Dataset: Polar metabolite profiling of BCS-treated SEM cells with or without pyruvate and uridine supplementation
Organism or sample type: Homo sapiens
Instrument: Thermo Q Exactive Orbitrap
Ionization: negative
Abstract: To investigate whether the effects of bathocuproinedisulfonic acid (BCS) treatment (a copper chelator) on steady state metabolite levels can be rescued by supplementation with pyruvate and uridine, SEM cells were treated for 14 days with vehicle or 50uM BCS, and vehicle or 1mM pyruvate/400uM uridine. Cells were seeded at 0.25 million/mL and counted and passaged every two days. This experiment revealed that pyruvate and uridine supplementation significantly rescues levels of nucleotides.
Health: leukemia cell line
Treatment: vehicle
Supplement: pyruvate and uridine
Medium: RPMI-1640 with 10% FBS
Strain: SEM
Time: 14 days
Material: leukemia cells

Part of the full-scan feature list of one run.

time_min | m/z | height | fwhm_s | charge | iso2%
18.60 | 161.957 | 1.3e5 | 20 | - | -
18.62 | 586.702 | 1.3e5 | 9 | - | -
18.63 | 342.826 | 8.8e5 | 11 | 1 | 18
18.63 | 464.763 | 3.4e5 | 9 | 1 | 31
18.63 | 194.908 | 2.2e5 | 19 | - | -
18.63 | 400.790 | 1.0e5 | 14 | - | -
18.63 | 112.988 | 8.0e4 | 9 | - | -
18.63 | 304.869 | 6.8e4 | 11 | - | -
18.65 | 602.676 | 8.7e4 | 14 | 1 | 44
18.66 | 276.854 | 1.3e6 | 17 | 1 | 22
18.66 | 398.792 | 3.8e5 | 14 | - | -
18.66 | 520.729 | 1.4e5 | 12 | - | -
18.66 | 482.735 | 1.2e5 | 14 | - | -
18.68 | 358.799 | 6.6e5 | 19 | 1 | 27
18.68 | 320.844 | 1.2e5 | 17 | - | -
18.68 | 536.702 | 9.5e4 | 20 | - | -
18.68 | 154.915 | 1.0e6 | 20 | - | -
18.68 | 118.958 | 4.1e5 | 25 | - | -
18.68 | 414.766 | 3.0e5 | 19 | - | -
18.68 | 480.737 | 2.8e5 | 21 | - | -
18.68 | 156.914 | 1.6e5 | 19 | - | -
18.68 | 74.968 | 1.4e5 | 23 | - | -
18.68 | 119.002 | 6.6e4 | 25 | - | -
18.71 | 198.905 | 1.2e6 | 20 | - | -
18.71 | 292.827 | 6.6e5 | 16 | 1 | -
18.71 | 97.984 | 1.0e5 | 23 | - | -
18.71 | 416.764 | 1.0e5 | 19 | - | -
18.71 | 618.652 | 9.3e4 | 20 | - | -
18.71 | 177.931 | 6.6e4 | 20 | - | -
18.73 | 496.711 | 2.0e5 | 20 | 1 | 48
18.73 | 95.986 | 1.3e6 | 25 | - | -
18.73 | 139.975 | 9.8e5 | 25 | - | -
18.73 | 376.771 | 1.1e5 | 20 | - | -
18.73 | 141.974 | 7.7e4 | 26 | - | -
18.75 | 336.818 | 2.1e5 | 19 | 1 | -
18.75 | 294.826 | 1.6e5 | 16 | - | -
18.76 | 200.903 | 1.8e5 | 19 | - | -
18.76 | 190.036 | 6.9e4 | 42 | - | -
18.80 | 374.773 | 3.1e5 | 17 | - | -
18.80 | 430.740 | 1.1e5 | 18 | - | -
18.80 | 512.685 | 8.9e4 | 17 | - | -
18.80 | 436.773 | 6.8e4 | 17 | - | -
18.81 | 114.980 | 6.6e4 | 26 | - | -
18.88 | 310.878 | 1.0e5 | 4 | - | -
18.89 | 99.009 | 3.2e5 | 20 | - | -
18.94 | 112.988 | 6.5e4 | 8 | - | -
19.07 | 112.988 | 8.0e4 | 6 | - | -
19.10 | 448.789 | 8.8e4 | 19 | - | -
19.15 | 326.852 | 1.7e5 | 20 | - | -
19.15 | 366.844 | 1.2e5 | 16 | - | -
19.15 | 432.816 | 9.6e4 | 11 | 1 | -
19.17 | 99.009 | 3.0e5 | 5 | - | -
19.17 | 112.988 | 8.0e4 | 6 | - | -
19.23 | 93.019 | 7.9e4 | 69 | - | -
19.25 | 112.988 | 8.1e4 | 9 | - | -
19.28 | 99.009 | 3.2e5 | 8 | - | -
19.36 | 162.960 | 1.5e6 | 6 | - | -
19.36 | 228.932 | 1.1e6 | 3 | - | -
19.36 | 100.985 | 7.8e5 | 6 | - | -
19.36 | 122.967 | 7.1e5 | 6 | - | -
19.36 | 188.939 | 5.4e5 | 6 | - | -
19.36 | 294.903 | 4.8e5 | 3 | - | -
19.36 | 244.906 | 4.8e5 | 3 | - | -
19.36 | 334.896 | 4.4e5 | 3 | - | -
19.36 | 117.019 | 4.3e5 | 42 | - | -
19.36 | 310.877 | 3.6e5 | 3 | - | -
19.36 | 400.868 | 3.6e5 | 3 | - | -
19.36 | 94.993 | 3.3e5 | 61 | - | -
19.36 | 350.870 | 3.1e5 | 3 | - | -
19.36 | 416.842 | 3.0e5 | 3 | - | -
19.36 | 166.957 | 2.0e5 | 6 | - | -
19.36 | 440.860 | 1.7e5 | 5 | - | -
19.36 | 268.924 | 1.7e5 | 3 | - | -
19.36 | 456.834 | 1.4e5 | 3 | - | -
19.36 | 522.805 | 1.1e5 | 3 | - | -
19.36 | 140.978 | 8.1e4 | 6 | - | -
19.36 | 538.779 | 6.8e4 | 3 | - | -
19.44 | 111.009 | 5.0e5 | 17 | - | -
19.44 | 128.035 | 2.6e5 | 19 | - | -
19.44 | 112.988 | 7.7e4 | 13 | - | -
19.59 | 400.868 | 7.5e4 | 5 | - | -
19.61 | 366.970 | 1.2e5 | 32 | - | -
19.64 | 117.019 | 4.3e5 | 16 | - | -
19.64 | 99.009 | 3.3e5 | 27 | - | -
19.64 | 128.035 | 2.5e5 | 9 | 1 | -
19.72 | 94.993 | 3.7e5 | 19 | - | -
19.80 | 116.928 | 5.4e5 | 25 | - | -
19.85 | 112.988 | 7.9e4 | 11 | - | -
19.88 | 122.967 | 1.2e6 | 6 | - | -
19.88 | 100.985 | 1.0e6 | 6 | - | -
19.88 | 162.960 | 8.9e5 | 6 | - | -
19.88 | 228.932 | 8.6e5 | 3 | - | -
19.88 | 188.939 | 6.9e5 | 6 | - | -
19.88 | 294.903 | 4.2e5 | 3 | - | -
19.88 | 334.896 | 3.7e5 | 3 | - | -
19.88 | 400.868 | 3.6e5 | 3 | - | -
19.88 | 166.957 | 3.5e5 | 6 | - | -
19.88 | 140.978 | 1.4e5 | 6 | - | -
19.88 | 416.841 | 1.2e5 | 3 | - | -
19.88 | 268.924 | 1.1e5 | 3 | - | -
19.88 | 144.975 | 9.5e4 | 6 | - | -
19.88 | 456.834 | 7.8e4 | 6 | - | -
